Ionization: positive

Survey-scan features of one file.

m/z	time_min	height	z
549.515	16.32	3.3e1	-
694.704	16.32	2.9e1	-
541.546	16.32	2.8e1	-
726.669	16.32	2.4e1	-
419.320	16.32	1.2e1	-
185.114	16.32	1.2e1	-
821.550	16.32	1.1e1	-
452.415	16.32	1.1e1	-
741.692	16.32	9.1e0	-
520.481	16.33	3.2e1	-
645.607	16.33	2.9e1	-
639.661	16.33	2.9e1	-
430.910	16.33	1.7e1	-
638.642	16.34	5.3e1	-
663.660	16.34	4.7e1	-
649.624	16.34	3.9e1	-
734.743	16.34	2.1e1	-
730.718	16.34	1.8e1	-
519.478	16.34	1.6e1	-
113.015	16.34	1.4e1	-
112.088	16.34	1.3e1	-
658.621	16.35	4.4e1	-
548.511	16.35	4.4e1	-
635.620	16.35	4.1e1	-
631.582	16.35	3.5e1	-
637.644	16.35	3.4e1	-
215.123	16.35	3.2e1	-
679.682	16.35	3.1e1	-
186.982	16.35	1.6e1	-
681.715	16.35	1.4e1	-
647.616	16.35	3.4e1	-
716.687	16.35	2.8e1	-
549.506	16.35	2.7e1	-
536.510	16.36	5.0e1	-
581.576	16.36	5.0e1	-
593.574	16.36	4.5e1	-
570.585	16.36	3.5e1	-
653.664	16.36	3.1e1	-
537.509	16.36	2.9e1	-
625.640	16.36	2.6e1	-
698.653	16.36	2.5e1	-
532.483	16.36	2.5e1	-
383.271	16.36	1.6e1	-
1199.751	16.36	1.1e1	-
674.645	16.37	4.4e1	-
639.649	16.37	2.9e1	-
708.721	16.37	2.6e1	-
129.983	16.37	2.0e1	-
304.291	16.37	1.7e1	-
528.538	16.37	1.6e1	-
362.919	16.37	1.3e1	-
595.589	16.38	5.2e1	-
623.627	16.38	3.6e1	-
638.205	16.38	3.5e1	-
546.497	16.38	3.0e1	-
615.544	16.38	2.7e1	-
626.562	16.38	2.7e1	-
406.329	16.38	1.2e1	-
143.958	16.39	3.1e1	-
621.424	16.39	3.1e1	-
338.341	16.39	2.0e1	-
217.106	16.39	1.6e1	-
669.605	16.39	1.3e1	-
760.756	16.39	1.1e1	-
628.564	16.40	3.7e1	-
654.675	16.40	2.9e1	-
539.531	16.40	2.9e1	-
613.173	16.40	2.7e1	-
527.536	16.40	2.4e1	-
712.653	16.40	2.3e1	-
726.695	16.40	2.2e1	-
523.499	16.40	2.0e1	-
304.972	16.40	1.9e1	-
640.218	16.40	1.7e1	-
630.595	16.40	5.0e1	-
600.539	16.40	3.5e1	-
603.551	16.40	3.4e1	-
572.510	16.40	2.3e1	-
655.601	16.40	2.1e1	-
616.145	16.40	2.1e1	-
717.714	16.40	2.0e1	-
467.430	16.40	1.0e1	-
619.591	16.41	4.1e1	-
686.638	16.41	3.6e1	-
692.702	16.41	3.4e1	-
583.584	16.41	3.2e1	-
597.608	16.41	2.9e1	-
419.311	16.41	2.0e1	-
626.192	16.41	1.9e1	-
243.884	16.41	1.8e1	-
622.438	16.41	1.4e1	-
173.079	16.41	1.2e1	-
660.636	16.42	5.1e1	1
609.607	16.42	4.4e1	-
633.612	16.42	3.8e1	-
139.986	16.42	3.3e1	-
684.633	16.42	2.8e1	-
663.648	16.42	2.5e1	-
573.504	16.42	2.2e1	-
511.509	16.42	1.8e1	-
170.097	16.42	1.4e1	-
504.455	16.42	1.3e1	-
641.198	16.42	1.1e1	-
690.681	16.43	3.7e1	-
617.582	16.43	2.8e1	-
639.211	16.43	2.4e1	-
186.152	16.43	1.5e1	-
664.673	16.44	5.5e1	-
652.668	16.44	4.6e1	-
574.529	16.44	4.1e1	-
565.539	16.44	3.6e1	-
645.615	16.44	3.1e1	-
514.528	16.44	2.2e1	-
927.226	16.44	1.4e1	-
614.187	16.44	1.4e1	-
301.142	16.44	1.3e1	-
486.493	16.44	1.1e1	-
621.616	16.45	4.3e1	-
730.707	16.45	3.2e1	-
569.582	16.45	2.6e1	-
555.560	16.45	2.4e1	-
626.200	16.45	2.0e1	-
671.613	16.45	1.9e1	-
141.981	16.45	1.5e1	-
617.139	16.45	1.4e1	-
504.447	16.45	1.1e1	-
667.690	16.46	2.8e1	-
684.633	16.46	2.8e1	-
136.022	16.46	1.7e1	-
259.154	16.46	1.5e1	-
147.933	16.46	1.2e1	-
605.569	16.46	5.1e1	-
617.573	16.46	3.8e1	-
534.500	16.46	3.6e1	-
589.546	16.46	3.5e1	-
146.980	16.46	3.5e1	-
546.501	16.46	2.7e1	-
570.596	16.46	2.6e1	-
710.649	16.46	2.2e1	-
626.662	16.46	1.7e1	-
143.956	16.46	1.6e1	-
470.462	16.46	1.4e1	-
111.518	16.46	1.4e1	-
457.321	16.46	1.3e1	-
602.561	16.47	5.2e1	-
593.581	16.47	4.2e1	-
635.625	16.47	4.1e1	-
637.638	16.47	3.9e1	-
510.496	16.47	3.3e1	-
654.610	16.47	3.3e1	-
647.626	16.47	3.2e1	-
182.190	16.47	2.8e1	-
556.573	16.47	2.5e1	-
184.982	16.47	2.3e1	-
639.667	16.47	1.9e1	-
243.887	16.47	1.4e1	-
630.586	16.48	5.3e1	-
551.521	16.48	3.1e1	-
471.322	16.48	2.6e1	-
554.431	16.48	1.8e1	-
105.957	16.48	1.1e1	-
607.593	16.49	5.2e1	-
553.546	16.49	3.0e1	-
601.534	16.49	2.8e1	-
556.563	16.49	2.8e1	-
640.583	16.49	2.8e1	-
558.485	16.49	2.1e1	-
639.560	16.49	2.0e1	-
538.531	16.50	5.5e1	1
619.582	16.50	4.5e1	-
628.578	16.50	3.8e1	-
581.581	16.50	3.6e1	-
700.666	16.50	2.9e1	-
547.505	16.50	2.3e1	-
597.489	16.50	1.6e1	-
759.710	16.50	1.6e1	-
421.326	16.50	1.0e1	-
610.615	16.51	5.1e1	-
593.569	16.51	4.4e1	-
413.272	16.51	4.1e1	-
665.654	16.51	2.6e1	-
726.664	16.51	1.6e1	-
391.288	16.51	1.4e1	-
638.646	16.51	5.0e1	-
631.586	16.51	3.9e1	-
603.554	16.51	3.5e1	-
623.612	16.51	3.4e1	-
546.492	16.51	2.9e1	-
304.972	16.51	2.5e1	-
362.924	16.51	1.1e1	-
145.954	16.51	1.0e1	-
766.725	16.51	1.0e1	-
692.707	16.52	4.5e1	-
215.124	16.52	3.3e1	-
532.479	16.52	2.8e1	-
728.676	16.52	2.5e1	-
184.985	16.52	2.1e1	-
487.366	16.52	2.0e1	-
724.670	16.52	1.7e1	-
124.082	16.52	1.2e1	-
